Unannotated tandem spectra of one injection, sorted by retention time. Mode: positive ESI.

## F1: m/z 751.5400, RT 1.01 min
               m/z (Th)  Relative intensity (%)
-----------------------------------------------
                216.135                       6
                226.956                       8
                311.285                       5
                413.276                       6
                494.404                       6
                747.569                       8
                748.461                       6
                748.577                       8
                748.638                       7
                749.529                      21
                749.617                      10
                749.628                       6
                749.645                       7
                751.532                     100

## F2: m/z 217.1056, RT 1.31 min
               m/z (Th)  Relative intensity (%)
-----------------------------------------------
                 97.995                      18
                106.999                      48
                107.997                      20
                116.005                      12
                118.000                      11
                137.001                     100
                138.002                      21
                140.995                      18
                146.006                      79
                147.010                      12
                159.015                      12
                176.006                      21
                177.005                      11
                217.105                      14

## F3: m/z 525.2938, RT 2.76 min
               m/z (Th)  Relative intensity (%)
-----------------------------------------------
                136.044                       8
                177.109                       6
                202.073                       6
                215.077                       6
                250.186                       6
                257.092                       6
                268.068                       6
                283.117                       6
                329.094                       6
                369.989                       6
                391.217                       7
                448.049                       6
                509.118                       6
                525.287                     100

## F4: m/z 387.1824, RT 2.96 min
               m/z (Th)  Relative intensity (%)
-----------------------------------------------
                105.067                      32
                136.975                      65
                160.041                      32
                199.111                      34
                205.023                      35
                215.989                      32
                230.964                      67
                247.139                      38
                274.082                      36
                339.049                      38
                351.214                      34
                361.037                      35
                385.225                      46
                387.178                     100

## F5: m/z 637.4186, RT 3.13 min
               m/z (Th)  Relative intensity (%)
-----------------------------------------------
                184.961                      15
                245.141                      10
                300.156                      11
                333.252                      11
                383.182                      11
                406.194                      13
                481.075                      10
                507.294                      11
                616.297                      37
                617.303                      10
                618.296                      11
                635.198                      11
                635.268                      16
                637.412                     100

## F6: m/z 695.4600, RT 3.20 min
               m/z (Th)  Relative intensity (%)
-----------------------------------------------
                154.055                       7
                164.924                       8
                173.057                       8
                300.052                       7
                303.128                       8
                313.145                       6
                410.069                      10
                484.113                       8
                547.166                       7
                551.206                       7
                568.272                       6
                593.655                       8
                604.180                       7
                695.453                     100

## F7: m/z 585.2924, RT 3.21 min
               m/z (Th)  Relative intensity (%)
-----------------------------------------------
                172.989                      12
                173.138                      11
                250.023                      11
                339.152                      11
                346.111                      11
                423.227                      29
                424.232                      15
                425.235                      12
                452.244                      12
                475.213                      12
                509.241                      17
                545.477                      12
                582.200                      12
                585.286                     100

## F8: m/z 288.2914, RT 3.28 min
               m/z (Th)  Relative intensity (%)
-----------------------------------------------
                120.102                       8
                162.975                       9
                166.130                       8
                176.112                       9
                201.115                       9
                210.118                      11
                213.042                       8
                213.165                      10
                217.093                      10
                234.887                       8
                244.219                       8
                248.123                       9
                286.307                       9
                288.288                     100

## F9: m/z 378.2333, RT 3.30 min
               m/z (Th)  Relative intensity (%)
-----------------------------------------------
                102.953                      79
                104.966                     100
                135.090                      61
                228.198                      55
                244.104                      52
                253.062                      48
                265.057                      61
                296.193                      58
                303.161                      52
                338.185                      50
                359.188                      76
                360.202                      59
                363.216                      51
                376.214                      61

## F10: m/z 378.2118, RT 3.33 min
               m/z (Th)  Relative intensity (%)
-----------------------------------------------
                 95.090                      40
                100.937                      78
                112.084                      35
                122.980                      38
                142.078                      72
                166.083                      35
                178.083                      37
                185.092                      35
                213.129                      36
                282.146                      35
                316.094                      35
                359.189                      57
                375.215                      83
                376.217                     100

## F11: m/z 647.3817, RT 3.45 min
               m/z (Th)  Relative intensity (%)
-----------------------------------------------
                129.077                      10
                151.078                      10
                165.082                      10
                173.125                       9
                232.071                       9
                249.143                       9
                271.135                       9
                328.232                       9
                333.210                      10
                335.181                     100
                336.185                      53
                337.193                       9
                514.311                       9
                565.051                      11

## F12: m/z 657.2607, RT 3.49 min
               m/z (Th)  Relative intensity (%)
-----------------------------------------------
                124.082                      65
                173.125                      68
                234.031                      75
                295.201                      65
                311.325                      67
                467.230                      68
                494.197                      84
                525.203                      86
                558.325                      75
                565.229                      81
                603.706                      71
                640.699                      68
                655.313                      99
                655.396                     100

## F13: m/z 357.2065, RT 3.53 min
               m/z (Th)  Relative intensity (%)
-----------------------------------------------
                151.113                       6
                155.109                       6
                185.022                       6
                215.121                       6
                251.119                      10
                273.114                      17
                339.159                       6
                339.192                       8
                340.192                      10
                341.208                      24
                342.213                       7
                354.195                       8
                355.190                      29
                357.201                     100

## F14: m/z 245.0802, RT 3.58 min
               m/z (Th)  Relative intensity (%)
-----------------------------------------------
                 48.056                      10
                132.998                      10
                151.005                      14
                162.972                      21
                164.971                      16
                166.056                      10
                166.995                      18
                168.994                      11
                176.075                       9
                186.098                      10
                189.053                      11
                204.989                      11
                209.034                      15
                245.077                     100

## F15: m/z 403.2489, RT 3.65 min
               m/z (Th)  Relative intensity (%)
-----------------------------------------------
                147.118                       3
                195.107                       3
                243.126                       3
                267.148                       4
                310.052                       3
                325.173                       4
                327.134                       3
                356.187                       4
                357.196                       4
                378.854                       3
                383.170                       3
                401.193                       4
                401.227                       9
                403.244                     100

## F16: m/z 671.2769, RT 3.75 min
               m/z (Th)  Relative intensity (%)
-----------------------------------------------
                511.231                       8
                525.204                      16
                526.218                       9
                535.228                       6
                537.224                       5
                539.223                      11
                540.233                       7
                570.252                      11
                571.248                       7
                572.239                       4
                597.237                       5
                598.231                       5
                669.229                       3
                671.268                     100

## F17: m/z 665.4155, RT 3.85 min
               m/z (Th)  Relative intensity (%)
-----------------------------------------------
                185.973                       6
                247.092                       5
                252.066                       6
                260.949                       6
                274.135                       6
                333.128                       6
                383.119                       6
                535.042                       5
                537.323                       6
                555.310                       7
                613.278                       6
                618.999                       6
                631.149                       6
                665.407                     100

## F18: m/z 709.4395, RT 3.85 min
               m/z (Th)  Relative intensity (%)
-----------------------------------------------
                184.976                       8
                215.144                       8
                233.024                       7
                373.185                       9
                380.188                       7
                392.714                      10
                437.196                      11
                438.199                       7
                497.765                       8
                524.206                       9
                585.094                       7
                612.283                       8
                620.098                       7
                709.434                     100

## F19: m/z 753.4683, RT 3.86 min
               m/z (Th)  Relative intensity (%)
-----------------------------------------------
                111.991                       8
                255.131                       8
                291.129                       8
                299.174                       8
                405.272                       8
                437.192                      10
                438.197                      13
                453.171                       8
                578.637                       8
                594.116                       8
                651.118                       8
                703.186                       8
                720.255                       9
                753.462                     100

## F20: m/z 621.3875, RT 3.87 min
               m/z (Th)  Relative intensity (%)
-----------------------------------------------
                239.121                       3
                321.131                       4
                322.074                       3
                351.209                       4
                463.249                       5
                495.246                       4
                537.147                       3
                540.325                       4
                547.669                       4
                576.012                       3
                595.222                       3
                601.429                       3
                602.235                       3
                621.380                     100

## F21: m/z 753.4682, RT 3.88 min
               m/z (Th)  Relative intensity (%)
-----------------------------------------------
                282.270                       6
                290.148                       7
                296.197                       7
                333.197                       7
                357.209                      10
                366.080                       6
                437.193                      15
                438.205                       9
                469.184                       7
                527.194                       6
                680.105                       6
                711.841                       7
                716.244                       6
                753.459                     100

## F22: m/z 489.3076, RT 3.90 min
               m/z (Th)  Relative intensity (%)
-----------------------------------------------
                140.083                       5
                189.058                       6
                201.016                       5
                216.990                       5
                236.127                       5
                261.122                       5
                283.988                       5
                304.165                       6
                356.164                       5
                385.155                       6
                389.130                       5
                413.263                       6
                446.809                       5
                489.303                     100

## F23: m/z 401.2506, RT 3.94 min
               m/z (Th)  Relative intensity (%)
-----------------------------------------------
                101.065                       9
                127.116                      11
                153.037                      11
                278.133                      10
                328.690                      11
                355.187                      12
                357.208                      14
                359.070                      10
                380.029                      10
                394.780                      10
                398.116                      11
                399.213                      20
                399.321                      14
                401.248                     100

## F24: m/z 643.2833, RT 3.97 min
               m/z (Th)  Relative intensity (%)
-----------------------------------------------
                351.142                      11
                400.172                       9
                439.658                       9
                512.435                       9
                547.225                      11
                555.242                       9
                556.221                       9
                557.238                       9
                599.290                      17
                600.287                      10
                625.453                      10
                641.259                      21
                641.280                      18
                643.275                     100

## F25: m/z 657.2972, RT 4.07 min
               m/z (Th)  Relative intensity (%)
-----------------------------------------------
                119.092                      39
                179.147                      33
                266.141                      35
                288.929                      38
                341.024                      33
                555.249                      45
                565.240                     100
                570.214                      34
                583.266                      49
                584.272                      35
                585.267                      37
                639.278                      47
                643.296                      42
                655.262                      39

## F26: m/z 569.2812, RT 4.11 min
               m/z (Th)  Relative intensity (%)
-----------------------------------------------
                206.050                       7
                216.041                       6
                254.130                       6
                336.022                       5
                350.005                       5
                382.991                       7
                387.001                       7
                435.224                       8
                465.261                       6
                509.256                       8
                533.662                       6
                541.270                       6
                567.253                      16
                569.274                     100

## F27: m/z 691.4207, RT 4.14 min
               m/z (Th)  Relative intensity (%)
-----------------------------------------------
                222.059                      10
                249.142                       8
                339.189                      13
                343.074                       9
                353.948                       8
                357.203                     100
                358.207                      19
                359.209                      12
                498.378                      10
                504.233                       9
                610.950                      13
                611.058                      10
                645.357                       9
                689.908                      10

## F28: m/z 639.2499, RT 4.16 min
               m/z (Th)  Relative intensity (%)
-----------------------------------------------
                106.088                       9
                276.195                      10
                405.035                       9
                498.898                       9
                508.204                      12
                518.219                       9
                519.197                      10
                523.205                      13
                553.264                      15
                565.595                       9
                567.144                      10
                633.316                       9
                637.368                      13
                639.242                     100

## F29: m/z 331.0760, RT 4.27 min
               m/z (Th)  Relative intensity (%)
-----------------------------------------------
                 95.084                      14
                117.069                      12
                121.100                      32
                137.059                      13
                139.110                      13
                145.099                      20
                161.127                      12
                163.083                      14
                189.092                      12
                231.136                      20
                232.050                      12
                294.162                      16
                313.781                      12
                329.073                     100

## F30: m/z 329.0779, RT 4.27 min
               m/z (Th)  Relative intensity (%)
-----------------------------------------------
                113.025                       6
                121.127                       6
                133.101                       6
                139.114                       8
                142.080                       8
                145.100                       9
                172.126                       7
                185.132                      11
                188.151                       9
                201.129                       6
                214.130                       6
                267.054                      13
                277.177                       7
                329.074                     100

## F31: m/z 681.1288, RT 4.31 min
               m/z (Th)  Relative intensity (%)
-----------------------------------------------
                151.113                       6
                238.746                       6
                256.962                       7
                351.055                     100
                352.061                      19
                353.051                      81
                354.058                      18
                369.065                      13
                371.065                      13
                394.090                       6
                447.499                       5
                560.236                       6
                567.227                       8
                679.124                       7

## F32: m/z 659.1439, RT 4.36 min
               m/z (Th)  Relative intensity (%)
-----------------------------------------------
                121.098                       5
                145.099                       4
                163.075                       4
                171.094                       4
                185.133                       5
                213.126                       6
                231.137                       6
                329.074                     100
                330.078                      21
                331.072                      57
                332.073                      25
                333.207                       4
                493.156                       5
                657.287                       5

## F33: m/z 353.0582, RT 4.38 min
               m/z (Th)  Relative intensity (%)
-----------------------------------------------
                129.070                       6
                136.031                       6
                156.092                       5
                198.135                       5
                251.024                       5
                251.122                       8
                265.142                       5
                271.130                      17
                272.132                       7
                274.949                       5
                321.087                       8
                351.057                      93
                351.180                       6
                353.053                     100

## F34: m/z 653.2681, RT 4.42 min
               m/z (Th)  Relative intensity (%)
-----------------------------------------------
                321.167                      14
                478.174                      12
                507.201                      19
                508.221                      14
                523.202                      24
                524.205                      12
                525.225                      13
                552.235                      24
                553.213                      11
                567.091                      10
                568.223                      12
                579.224                      11
                593.229                      10
                653.262                     100

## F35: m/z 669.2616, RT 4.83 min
               m/z (Th)  Relative intensity (%)
-----------------------------------------------
                261.113                      12
                313.221                      11
                315.094                      11
                331.277                      12
                477.161                      15
                525.212                      22
                539.216                      11
                568.228                      11
                569.236                      23
                591.243                      11
                623.209                      16
                653.223                      15
                654.221                      11
                669.254                     100

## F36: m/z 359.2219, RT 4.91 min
               m/z (Th)  Relative intensity (%)
-----------------------------------------------
                184.962                      11
                193.058                      11
                219.053                      10
                223.098                      10
                227.915                      11
                259.114                      11
                267.106                      12
                279.180                      11
                289.123                      19
                299.935                      13
                331.245                      11
                357.150                      15
                357.209                      33
                359.217                     100

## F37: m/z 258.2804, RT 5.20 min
               m/z (Th)  Relative intensity (%)
-----------------------------------------------
                108.092                       7
                136.972                       7
                179.958                       7
                189.165                       8
                190.946                       7
                194.074                       7
                197.976                       7
                199.164                       7
                204.134                       7
                205.195                       8
                218.111                       7
                256.261                      16
                256.294                      15
                258.277                     100

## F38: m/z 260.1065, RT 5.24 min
               m/z (Th)  Relative intensity (%)
-----------------------------------------------
                107.086                       7
                113.055                       8
                140.111                       9
                157.126                       8
                171.029                       8
                177.006                       9
                182.064                      12
                217.075                       8
                221.152                       8
                223.107                       7
                227.123                      11
                234.936                       9
                236.136                       8
                258.278                     100

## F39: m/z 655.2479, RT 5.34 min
               m/z (Th)  Relative intensity (%)
-----------------------------------------------
                313.284                      98
                420.688                      56
                495.240                      74
                515.259                      57
                521.253                      55
                523.209                      64
                539.223                     100
                553.201                      93
                568.224                      79
                591.287                      55
                610.276                      61
                611.222                      70
                638.262                      82
                653.270                      56

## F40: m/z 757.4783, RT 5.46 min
               m/z (Th)  Relative intensity (%)
-----------------------------------------------
                221.137                       7
                313.259                       4
                342.223                       4
                345.211                       4
                386.230                       5
                490.223                       5
                533.188                       4
                628.417                       4
                668.457                       5
                678.145                       5
                712.446                       4
                753.530                       5
                755.258                       4
                757.469                     100

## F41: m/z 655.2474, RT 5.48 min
               m/z (Th)  Relative intensity (%)
-----------------------------------------------
                341.210                       3
                510.222                       3
                523.192                       6
                524.239                       3
                533.211                       4
                534.226                       3
                539.223                       7
                540.233                       4
                551.227                       6
                553.205                       6
                568.228                      13
                569.231                       6
                570.231                       3
                655.238                     100

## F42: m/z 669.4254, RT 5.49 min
               m/z (Th)  Relative intensity (%)
-----------------------------------------------
                257.134                      75
                367.036                      69
                386.222                      68
                422.298                      71
                432.211                      72
                478.250                      71
                490.157                      67
                533.174                      75
                565.206                     100
                575.224                      67
                602.708                      92
                610.325                      67
                659.718                      83
                660.061                      90

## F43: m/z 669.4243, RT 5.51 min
               m/z (Th)  Relative intensity (%)
-----------------------------------------------
                149.824                       4
                240.116                       3
                279.143                       3
                332.917                       3
                379.156                       3
                493.202                       3
                534.193                       4
                553.253                       3
                561.197                       3
                647.118                       3
                661.258                       3
                666.411                       3
                667.311                       3
                669.418                     100

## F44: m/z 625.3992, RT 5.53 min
               m/z (Th)  Relative intensity (%)
-----------------------------------------------
                219.138                       3
                230.117                       3
                312.151                       3
                327.173                       3
                458.129                       3
                481.031                       3
                483.102                       3
                504.617                       3
                537.683                       3
                552.949                       3
                575.998                       3
                595.747                       3
                617.218                       3
                625.390                     100

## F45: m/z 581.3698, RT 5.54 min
               m/z (Th)  Relative intensity (%)
-----------------------------------------------
                171.117                       9
                226.943                       8
                263.136                       8
                301.098                       8
                304.891                       9
                340.297                       8
                391.139                       8
                409.167                       9
                410.162                      15
                493.211                       9
                521.230                       9
                551.742                      10
                566.253                      10
                581.366                     100

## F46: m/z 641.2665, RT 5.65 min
               m/z (Th)  Relative intensity (%)
-----------------------------------------------
                479.204                       7
                493.187                      10
                521.218                      19
                533.220                       8
                549.216                      14
                550.217                       8
                559.193                       6
                565.205                      13
                566.202                       7
                567.217                       8
                568.223                       7
                623.252                       9
                639.243                      50
                641.257                     100

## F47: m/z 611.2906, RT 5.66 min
               m/z (Th)  Relative intensity (%)
-----------------------------------------------
                421.241                       7
                451.221                       7
                465.224                       8
                466.231                      11
                479.253                       7
                494.263                      11
                523.234                      12
                537.248                       7
                538.258                      21
                565.291                       7
                567.291                      19
                568.293                      10
                579.260                       7
                611.286                     100

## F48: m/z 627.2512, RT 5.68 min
               m/z (Th)  Relative intensity (%)
-----------------------------------------------
                495.222                      26
                503.207                      26
                512.234                      30
                523.230                      32
                539.234                      31
                549.214                     100
                567.226                      29
                568.227                      28
                577.207                      40
                578.209                      47
                595.218                      41
                609.232                      53
                611.235                      36
                625.398                      31

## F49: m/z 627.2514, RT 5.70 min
               m/z (Th)  Relative intensity (%)
-----------------------------------------------
                495.205                       6
                521.212                       5
                522.217                       5
                534.226                       6
                546.723                       5
                549.209                      11
                550.212                       5
                568.229                       7
                577.203                       6
                596.212                       6
                609.234                       5
                610.233                       5
                625.395                      15
                627.244                     100

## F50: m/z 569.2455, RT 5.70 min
               m/z (Th)  Relative intensity (%)
-----------------------------------------------
                149.099                       8
                467.216                       9
                481.222                      11
                496.237                       9
                509.219                      11
                510.228                       9
                525.217                      26
                526.218                      23
                527.229                       9
                551.238                      14
                554.214                      30
                555.215                      28
                567.247                       9
                569.238                     100

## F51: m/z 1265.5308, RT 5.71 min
               m/z (Th)  Relative intensity (%)
-----------------------------------------------
                239.136                       5
                309.968                       5
                323.171                       5
                372.278                       5
                538.241                       5
                602.186                       5
                603.573                       5
                611.283                     100
                612.289                      39
                613.296                      21
                615.269                       8
                627.253                       6
                655.228                       7
               1091.949                       5

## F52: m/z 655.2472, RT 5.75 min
               m/z (Th)  Relative intensity (%)
-----------------------------------------------
                509.181                      17
                519.205                       8
                520.210                       6
                537.205                       7
                554.210                      36
                555.215                      13
                561.226                       7
                564.191                       9
                579.223                      17
                583.229                       6
                596.193                       6
                635.260                       6
                653.257                      58
                655.240                     100

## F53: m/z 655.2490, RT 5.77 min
               m/z (Th)  Relative intensity (%)
-----------------------------------------------
                248.141                       6
                495.268                       6
                505.264                       6
                509.176                      11
                523.196                       7
                554.220                      19
                555.222                      10
                579.216                      15
                580.224                      11
                581.198                       9
                582.204                       6
                582.246                       8
                653.259                      29
                655.243                     100

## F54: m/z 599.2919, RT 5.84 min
               m/z (Th)  Relative intensity (%)
-----------------------------------------------
                249.020                       5
                423.302                       5
                439.207                       7
                441.198                       5
                486.664                       5
                511.227                      10
                512.240                      11
                516.691                       5
                526.253                       6
                571.267                       6
                572.266                       8
                597.236                       7
                597.732                       5
                599.284                     100

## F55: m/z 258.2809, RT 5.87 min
               m/z (Th)  Relative intensity (%)
-----------------------------------------------
                134.983                       8
                140.113                       9
                162.964                       8
                182.903                       7
                207.025                       8
                211.204                       9
                217.083                       9
                220.102                       8
                227.116                       9
                240.269                       9
                247.133                      10
                256.228                       8
                256.297                      17
                258.278                     100

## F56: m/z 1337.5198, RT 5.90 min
               m/z (Th)  Relative intensity (%)
-----------------------------------------------
                328.235                       5
                551.240                       6
                560.216                       5
                568.234                       6
                622.206                       6
                624.183                       7
                669.255                     100
                670.255                      40
                671.261                      21
                769.319                       7
                981.672                       5
               1066.243                       6
               1081.419                       7
               1292.348                       5

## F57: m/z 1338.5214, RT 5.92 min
               m/z (Th)  Relative intensity (%)
-----------------------------------------------
                223.130                       3
                515.324                       4
                551.227                       3
                568.220                       6
                569.250                       6
                669.254                     100
                670.025                       3
                670.256                      43
                671.258                      11
                672.262                       5
               1118.698                       3
               1225.135                       3
               1338.510                       9

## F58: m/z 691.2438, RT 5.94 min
               m/z (Th)  Relative intensity (%)
-----------------------------------------------
                529.218                      12
                530.216                      14
                536.204                      13
                537.212                      12
                546.191                      11
                551.231                      88
                552.230                      28
                553.240                      10
                573.213                      49
                574.206                      19
                589.172                      11
                651.261                      12
                689.193                      24
                691.236                     100

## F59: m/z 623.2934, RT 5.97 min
               m/z (Th)  Relative intensity (%)
-----------------------------------------------
                413.009                       7
                421.227                      10
                505.268                      11
                519.264                       8
                547.273                       8
                554.340                       7
                578.298                       8
                579.297                      23
                580.291                       8
                591.259                       8
                605.269                      17
                606.298                       9
                621.245                       9
                623.284                     100

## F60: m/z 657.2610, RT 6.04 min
               m/z (Th)  Relative intensity (%)
-----------------------------------------------
                439.203                      14
                469.188                      21
                495.201                      14
                497.308                      16
                511.233                      14
                555.221                      22
                556.227                      15
                557.250                      18
                568.237                      15
                583.214                      17
                654.743                      19
                655.237                      35
                655.327                      19
                657.255                     100

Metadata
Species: Cyanobacteria
Mass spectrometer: maXis
Preparation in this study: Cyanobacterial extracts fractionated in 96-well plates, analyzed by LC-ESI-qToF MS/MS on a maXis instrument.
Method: LC-ESI-qToF MS/MS, maXis
Dataset: Cyanobacteria
